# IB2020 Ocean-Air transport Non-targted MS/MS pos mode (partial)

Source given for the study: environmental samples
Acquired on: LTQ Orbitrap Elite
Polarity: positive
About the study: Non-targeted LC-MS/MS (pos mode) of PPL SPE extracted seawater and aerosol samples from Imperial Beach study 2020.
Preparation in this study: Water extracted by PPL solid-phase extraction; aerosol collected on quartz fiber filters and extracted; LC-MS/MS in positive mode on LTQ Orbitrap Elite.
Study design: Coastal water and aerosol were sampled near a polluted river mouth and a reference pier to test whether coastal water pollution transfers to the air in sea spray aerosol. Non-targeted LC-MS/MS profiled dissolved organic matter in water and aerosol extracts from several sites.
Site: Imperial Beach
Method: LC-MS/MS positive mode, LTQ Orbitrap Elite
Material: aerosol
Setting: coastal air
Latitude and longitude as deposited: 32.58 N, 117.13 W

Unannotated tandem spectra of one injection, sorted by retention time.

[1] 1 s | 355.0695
mass/charge|I(rel)
91.057|100.00
355.069|77.25
285.009|74.76
303.019|43.46
268.978|24.43
286.988|23.85
114.073|7.46
305.000|6.59
80.113|4.39
339.036|4.33
71.959|4.22

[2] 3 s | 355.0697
mass/charge|I(rel)
91.057|100.00
285.009|83.35
355.068|79.44
303.019|47.78
268.978|38.18
286.988|22.29
304.999|9.00
73.047|6.98
241.255|5.87
202.081|4.71
83.940|4.53
119.028|4.28
195.990|4.27
239.993|4.20
269.722|4.19
93.004|4.14
132.848|4.08

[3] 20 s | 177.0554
mass/charge|I(rel)
177.053|100.00
149.059|10.25
159.080|5.56
149.095|4.31
131.084|3.30
121.064|2.49
159.043|2.42
149.022|2.34
135.079|2.15
135.043|1.46
149.932|1.37
57.995|1.33
121.028|1.30
77.081|1.28
135.115|1.28
54.975|1.16
56.082|1.12
80.112|1.06

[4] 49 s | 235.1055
mass/charge|I(rel)
235.106|100.00
151.038|52.10
111.053|18.99
131.974|4.86
217.158|3.44
217.121|2.82
113.963|2.57
217.085|2.29
189.162|2.13

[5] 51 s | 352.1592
mass/charge|I(rel)
352.159|100.00
104.106|31.57
132.101|10.74

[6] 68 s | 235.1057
mass/charge|I(rel)
235.106|100.00
151.038|46.34
111.053|16.22
217.157|3.17
217.122|2.21
131.973|2.18

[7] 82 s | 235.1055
mass/charge|I(rel)
235.106|100.00
151.038|46.63
111.053|17.98
217.157|3.04
217.121|2.12

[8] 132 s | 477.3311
mass/charge|I(rel)
250.160|100.00
249.157|56.05
251.162|54.74
172.096|10.75
400.076|5.91
98.961|4.94
180.005|4.92
227.840|4.77
467.500|4.72
245.914|4.66
194.857|4.64
176.227|4.59
409.415|4.45
58.014|4.28
88.879|4.14
65.882|4.00

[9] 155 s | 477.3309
mass/charge|I(rel)
250.160|100.00
249.157|73.10
251.163|65.14

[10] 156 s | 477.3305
mass/charge|I(rel)
250.160|100.00
249.156|68.95
251.162|66.89
305.163|5.05

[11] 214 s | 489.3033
mass/charge|I(rel)
489.303|100.00

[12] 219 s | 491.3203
mass/charge|I(rel)
491.318|100.00
490.307|43.60

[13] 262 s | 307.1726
mass/charge|I(rel)
185.136|100.00
307.173|81.10
186.139|6.32

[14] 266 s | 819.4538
mass/charge|I(rel)
819.453|100.00
484.281|0.52

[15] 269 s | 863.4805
mass/charge|I(rel)
863.480|100.00
863.626|3.11
863.688|2.91

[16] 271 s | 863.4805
mass/charge|I(rel)
863.479|100.00
863.621|3.90
863.687|3.63

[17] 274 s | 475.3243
mass/charge|I(rel)
475.323|100.00
474.312|87.60

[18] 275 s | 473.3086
mass/charge|I(rel)
473.309|100.00

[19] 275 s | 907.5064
mass/charge|I(rel)
907.506|100.00

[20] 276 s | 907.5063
mass/charge|I(rel)
907.506|100.00

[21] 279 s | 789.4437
mass/charge|I(rel)
789.443|100.00

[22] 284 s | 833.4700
mass/charge|I(rel)
833.468|100.00

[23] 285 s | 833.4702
mass/charge|I(rel)
833.469|100.00

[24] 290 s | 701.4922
mass/charge|I(rel)
701.492|100.00

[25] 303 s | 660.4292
mass/charge|I(rel)
473.309|100.00
660.429|97.22
474.312|15.64

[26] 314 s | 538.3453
mass/charge|I(rel)
538.343|100.00
506.319|69.53
507.324|3.31

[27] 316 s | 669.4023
mass/charge|I(rel)
669.402|100.00
210.148|0.82
184.072|0.71
453.520|0.58

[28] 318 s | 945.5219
mass/charge|I(rel)
945.521|100.00
493.261|50.83
551.301|24.10
475.250|24.06
533.291|13.76
494.263|10.00
435.218|8.33
552.305|6.38
476.252|4.36
417.205|3.95
534.293|3.84

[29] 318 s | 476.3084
mass/charge|I(rel)
476.309|100.00
475.325|16.10

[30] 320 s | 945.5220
mass/charge|I(rel)
945.521|100.00
493.260|63.09
551.302|32.98
475.250|28.32
533.291|19.46
435.218|11.29
494.265|11.19
552.305|8.01
476.254|6.37
417.210|4.32
534.295|3.74
436.221|3.09

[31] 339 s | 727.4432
mass/charge|I(rel)
727.443|100.00
184.072|0.58

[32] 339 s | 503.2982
mass/charge|I(rel)
232.109|100.00
210.149|92.87
272.196|24.10
337.211|21.24
331.214|19.78
255.170|19.13
204.115|17.59
228.159|13.70
354.238|9.49
458.277|8.25
503.305|7.91
227.175|6.83
209.165|6.77
336.227|6.15
348.241|5.98
382.233|5.74
233.113|5.15
211.152|4.51

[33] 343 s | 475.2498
mass/charge|I(rel)
475.247|100.00
475.319|18.62
474.299|1.29

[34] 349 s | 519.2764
mass/charge|I(rel)
519.276|100.00

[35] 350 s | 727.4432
mass/charge|I(rel)
727.443|100.00
383.206|0.72
87.088|0.67
158.108|0.67
156.821|0.67
649.069|0.65
75.917|0.64
316.975|0.62

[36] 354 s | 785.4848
mass/charge|I(rel)
785.484|100.00
133.086|0.61
224.805|0.52

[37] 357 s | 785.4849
mass/charge|I(rel)
785.485|100.00
626.403|0.54

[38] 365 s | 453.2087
mass/charge|I(rel)
453.207|100.00
435.331|12.79
395.203|9.53
210.148|6.30
209.164|5.78
336.227|5.54
226.191|2.59
326.279|2.23
100.112|1.61
228.159|0.94
291.112|0.89
243.150|0.81
227.174|0.70
435.195|0.69
209.077|0.68
167.069|0.63
417.320|0.58
211.151|0.51

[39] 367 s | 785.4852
mass/charge|I(rel)
785.484|100.00
784.472|19.56

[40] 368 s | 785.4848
mass/charge|I(rel)
785.484|100.00
784.473|17.46
785.664|3.37
